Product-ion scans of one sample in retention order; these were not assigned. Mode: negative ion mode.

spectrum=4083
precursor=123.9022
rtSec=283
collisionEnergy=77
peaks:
41.0147=100
46.9077=84
81.1032=67
94.0303=70
123.9022=999
END

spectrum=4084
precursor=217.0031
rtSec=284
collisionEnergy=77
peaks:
59.0139=999
72.1532=146
174.9929=407
END

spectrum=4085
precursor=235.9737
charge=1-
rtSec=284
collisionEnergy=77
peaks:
50.6106=136
59.0138=999
77.6682=135
93.8550=146
114.6048=124
177.0722=122
END

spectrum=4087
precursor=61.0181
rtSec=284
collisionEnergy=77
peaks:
61.0182=999
END

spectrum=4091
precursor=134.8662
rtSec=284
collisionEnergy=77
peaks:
99.9262=14
134.8657=999
END

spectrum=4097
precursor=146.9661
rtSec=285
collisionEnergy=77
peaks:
45.9936=39
61.9884=999
71.0506=21
END

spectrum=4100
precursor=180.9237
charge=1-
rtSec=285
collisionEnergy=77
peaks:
46.2820=117
50.0947=118
83.0251=999
180.9239=175
END

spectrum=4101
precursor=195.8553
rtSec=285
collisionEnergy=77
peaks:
44.5766=91
47.7349=92
55.7405=83
59.5100=85
61.9885=999
62.9802=81
89.3033=86
131.3054=91
END

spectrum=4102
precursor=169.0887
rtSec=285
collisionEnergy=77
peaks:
48.9388=383
72.0091=828
90.0629=321
152.0625=999
169.0887=452
END

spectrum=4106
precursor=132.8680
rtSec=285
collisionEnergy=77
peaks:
41.5851=16
42.9946=14
65.0146=16
66.2218=15
74.6250=13
102.7807=15
132.8681=999
END

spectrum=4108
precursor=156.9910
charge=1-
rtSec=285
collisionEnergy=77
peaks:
59.0139=999
62.9652=108
71.0341=89
END

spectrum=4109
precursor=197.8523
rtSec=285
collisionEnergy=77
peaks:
45.5870=64
61.9884=999
74.0557=63
88.5649=70
105.5613=71
114.2335=67
END

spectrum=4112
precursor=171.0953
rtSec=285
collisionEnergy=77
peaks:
53.9420=285
73.0124=308
154.0688=999
171.0956=392
END

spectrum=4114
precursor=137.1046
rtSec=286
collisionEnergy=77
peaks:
59.0141=6
90.0960=7
137.1048=999
END

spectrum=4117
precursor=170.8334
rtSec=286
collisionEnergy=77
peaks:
41.0252=189
90.9326=203
145.9868=233
154.0692=619
170.8328=999
END

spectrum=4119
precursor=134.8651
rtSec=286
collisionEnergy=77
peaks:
40.1335=11
63.9032=13
67.7367=12
107.4838=12
111.1830=12
134.8656=999
END

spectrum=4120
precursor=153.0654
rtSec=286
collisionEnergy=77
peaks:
43.6040=576
46.9439=573
61.1482=492
91.1756=504
102.7723=576
109.0302=999
109.0759=669
END

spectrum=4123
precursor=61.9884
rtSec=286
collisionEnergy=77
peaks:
45.9935=60
61.9885=999
END

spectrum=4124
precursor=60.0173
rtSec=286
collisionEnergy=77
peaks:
60.0173=999
END

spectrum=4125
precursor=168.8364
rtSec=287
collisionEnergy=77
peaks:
72.0094=564
152.0627=999
168.8370=933
END

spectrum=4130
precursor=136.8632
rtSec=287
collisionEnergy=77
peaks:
75.0386=45
136.8630=999
END

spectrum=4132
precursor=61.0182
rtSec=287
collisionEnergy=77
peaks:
61.0181=999
END

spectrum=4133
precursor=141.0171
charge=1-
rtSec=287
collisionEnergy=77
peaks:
59.0139=999
END

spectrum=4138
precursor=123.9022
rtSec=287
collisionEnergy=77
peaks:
50.8125=46
53.8528=53
60.9548=53
78.8504=65
123.9023=999
END

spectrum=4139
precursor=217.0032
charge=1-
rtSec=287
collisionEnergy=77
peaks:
59.0140=999
99.0356=131
174.9931=262
217.0022=199
END

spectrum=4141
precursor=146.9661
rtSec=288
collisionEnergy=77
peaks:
45.9935=38
61.9885=999
END

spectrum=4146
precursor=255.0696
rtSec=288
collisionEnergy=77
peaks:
61.9885=999
149.8114=71
168.8481=78
END

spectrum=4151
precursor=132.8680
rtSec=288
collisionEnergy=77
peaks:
47.0678=11
49.0581=13
66.0098=15
132.8681=999
END

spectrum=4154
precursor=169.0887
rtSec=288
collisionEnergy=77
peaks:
45.0288=166
72.0094=495
123.0680=174
152.0621=999
169.0891=526
END

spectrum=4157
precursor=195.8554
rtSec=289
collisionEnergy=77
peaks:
61.9885=999
102.8613=147
132.9902=164
158.9635=159
END

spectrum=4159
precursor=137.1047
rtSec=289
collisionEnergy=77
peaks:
46.0016=6
90.0959=8
93.0342=5
137.1047=999
END

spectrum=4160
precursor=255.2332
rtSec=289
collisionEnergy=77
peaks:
61.9884=383
255.2330=999
END

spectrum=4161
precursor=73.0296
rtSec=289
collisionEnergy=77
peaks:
40.1840=31
73.0296=999
END

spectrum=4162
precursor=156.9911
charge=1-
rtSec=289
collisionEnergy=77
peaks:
59.0140=999
136.9361=126
142.9102=132
END

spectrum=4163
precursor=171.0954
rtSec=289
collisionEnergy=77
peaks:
154.0694=999
171.0947=760
END

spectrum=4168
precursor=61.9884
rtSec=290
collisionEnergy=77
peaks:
45.9935=71
61.9885=999
END

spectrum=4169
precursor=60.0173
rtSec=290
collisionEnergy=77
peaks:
60.0173=999
END

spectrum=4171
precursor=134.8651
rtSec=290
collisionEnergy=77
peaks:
53.6514=11
84.2626=11
88.8830=12
134.8656=999
END

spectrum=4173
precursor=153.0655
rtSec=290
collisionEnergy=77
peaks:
51.6221=410
56.9244=356
57.3569=395
59.8419=409
69.4647=365
70.3032=360
101.7027=360
109.0759=844
153.0654=999
END

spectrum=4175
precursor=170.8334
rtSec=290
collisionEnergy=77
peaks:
62.0584=154
72.0094=248
73.0128=185
153.0660=206
154.0693=999
170.8329=194
END

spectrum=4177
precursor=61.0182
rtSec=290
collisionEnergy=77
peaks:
61.0182=999
END

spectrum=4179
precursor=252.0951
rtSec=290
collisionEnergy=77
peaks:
72.0094=117
73.9078=70
84.9917=67
126.9182=70
153.0656=526
163.9942=79
170.0922=999
END

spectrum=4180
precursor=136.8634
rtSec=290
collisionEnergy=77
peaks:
90.0956=34
136.8629=999
END

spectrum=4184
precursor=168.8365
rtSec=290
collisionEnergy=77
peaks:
61.9929=118
72.0093=434
103.0454=127
123.9872=125
152.0621=999
168.8366=318
END

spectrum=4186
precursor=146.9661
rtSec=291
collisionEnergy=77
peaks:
45.9936=38
61.9884=999
END

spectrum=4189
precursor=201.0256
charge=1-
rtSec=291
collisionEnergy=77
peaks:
57.1482=23
59.0139=999
65.2833=21
157.0361=55
201.0264=42
END

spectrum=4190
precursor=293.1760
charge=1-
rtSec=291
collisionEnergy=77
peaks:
71.0139=54
103.9495=34
124.1098=30
192.1161=64
193.1608=35
220.1471=453
221.1547=999
221.1820=49
236.1058=602
293.1794=54
END

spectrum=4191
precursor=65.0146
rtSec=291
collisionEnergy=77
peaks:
42.4613=33
65.0146=999
END

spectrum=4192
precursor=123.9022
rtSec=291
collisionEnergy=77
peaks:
41.0146=74
51.4963=50
65.7204=45
123.9023=999
END

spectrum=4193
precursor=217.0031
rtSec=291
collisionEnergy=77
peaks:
59.0139=999
174.9930=309
190.1408=92
201.2422=94
END

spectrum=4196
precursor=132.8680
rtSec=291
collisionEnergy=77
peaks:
44.8134=11
52.6592=11
66.0099=42
116.4199=12
122.1712=13
132.8681=999
END

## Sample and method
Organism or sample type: Escherichia coli
MS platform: Thermo Orbitrap Exploris 240
Preparation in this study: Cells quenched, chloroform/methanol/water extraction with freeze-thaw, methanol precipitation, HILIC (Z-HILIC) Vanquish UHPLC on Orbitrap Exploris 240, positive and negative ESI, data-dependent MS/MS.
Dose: 4x MIC
Strain: clinical isolate
Time: 0 h
Material: bacterial cell pellet
Project: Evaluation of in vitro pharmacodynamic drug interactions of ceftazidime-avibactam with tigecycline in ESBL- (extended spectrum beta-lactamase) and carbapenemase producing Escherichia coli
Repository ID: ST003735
